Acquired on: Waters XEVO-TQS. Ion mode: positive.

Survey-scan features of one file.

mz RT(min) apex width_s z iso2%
117.909 1.00 2.4e7 13 - -
118.229 1.00 1.7e7 13 - -
118.293 1.00 1.3e7 13 - -
163.929 1.21 1.3e8 82 - -
163.865 1.21 1.3e8 79 - -
165.401 1.21 5.7e7 60 - -
180.826 1.21 4.9e7 79 - -
181.723 1.21 4.5e7 76 - -
180.890 1.21 4.4e7 79 - -
238.943 1.21 3.6e7 63 - -
184.091 1.21 3.4e7 66 - -
183.771 1.21 3.4e7 70 - -
164.313 1.21 3.1e7 60 - -
182.619 1.21 3.1e7 70 - -
168.217 1.21 2.8e7 60 - -
183.579 1.21 2.7e7 66 - -
181.403 1.21 2.6e7 70 - -
162.073 1.21 2.3e7 82 - -
208.861 1.21 2.2e7 66 - -
166.297 1.21 2.1e7 60 - -
208.733 1.21 2.1e7 76 - -
184.603 1.21 2.1e7 70 - -
238.495 1.21 2.0e7 66 - -
209.053 1.21 1.9e7 70 - -
165.017 1.21 1.7e7 79 - -
164.633 1.21 1.7e7 76 - -
207.197 1.21 1.7e7 76 - -
351.656 1.21 1.6e7 28 - -
165.081 1.21 1.6e7 79 - -
205.276 1.21 1.4e7 63 - -
163.801 1.27 1.3e8 76 - -
163.545 1.27 1.3e8 73 - -
163.993 1.27 1.3e8 79 - -
163.609 1.27 1.3e8 76 - -
163.737 1.27 1.3e8 82 - -
163.673 1.27 1.3e8 76 - -
164.057 1.27 1.3e8 76 - -
164.121 1.27 1.3e8 70 - -
163.481 1.27 1.3e8 63 - -
165.849 1.27 1.2e8 60 - -
165.785 1.27 1.2e8 60 - -
165.913 1.27 1.2e8 63 - -
165.977 1.27 1.1e8 63 - -
166.041 1.27 1.1e8 60 - -
165.721 1.27 1.1e8 60 - -
165.657 1.27 1.1e8 60 - -
164.185 1.27 1.1e8 60 - -
163.417 1.27 1.0e8 63 - -
166.105 1.27 1.0e8 60 - -
165.593 1.27 1.0e8 63 - -
165.529 1.27 9.7e7 63 - -
165.465 1.27 9.2e7 60 - -
167.961 1.27 7.4e7 60 - -
167.833 1.27 7.3e7 66 - -
167.769 1.27 7.3e7 66 - -
166.169 1.27 7.3e7 60 - -
167.897 1.27 7.3e7 63 - -
168.025 1.27 6.8e7 60 - -
168.089 1.27 6.8e7 51 - -
167.705 1.27 6.8e7 70 - -
167.641 1.27 6.7e7 63 - -
167.577 1.27 6.2e7 63 - -
164.249 1.27 6.0e7 63 - -
167.513 1.27 5.8e7 63 - -
204.892 1.27 5.4e7 66 - -
205.020 1.27 5.2e7 70 - -
168.153 1.27 5.2e7 60 - -
204.956 1.27 5.1e7 73 - -
204.764 1.27 5.1e7 66 - -
204.828 1.27 5.1e7 63 - -
167.449 1.27 5.0e7 60 - -
181.018 1.27 5.0e7 79 - -
181.787 1.27 4.8e7 76 - -
204.700 1.27 4.8e7 66 - -
181.851 1.27 4.8e7 76 - -
181.979 1.27 4.7e7 73 - -
181.915 1.27 4.7e7 76 - -
180.762 1.27 4.6e7 76 - -
180.954 1.27 4.6e7 79 - -
204.636 1.27 4.5e7 63 - -
205.084 1.27 4.5e7 73 - -
180.698 1.27 4.4e7 76 - -
166.233 1.27 4.3e7 63 - -
181.659 1.27 4.2e7 76 - -
180.570 1.27 4.2e7 76 - -
182.043 1.27 4.2e7 76 - -
204.572 1.27 4.1e7 66 - -
205.148 1.27 4.0e7 63 - -
180.634 1.27 4.0e7 82 - -
181.146 1.27 3.9e7 79 - -
181.595 1.27 3.9e7 76 - -
182.107 1.27 3.7e7 76 - -
182.875 1.27 3.7e7 73 - -
163.353 1.27 3.6e7 63 - -
180.506 1.27 3.6e7 76 - -
204.508 1.27 3.6e7 60 - -
182.939 1.27 3.5e7 73 - -
181.531 1.27 3.5e7 73 - -
183.003 1.27 3.4e7 73 - -
183.067 1.27 3.4e7 73 - -
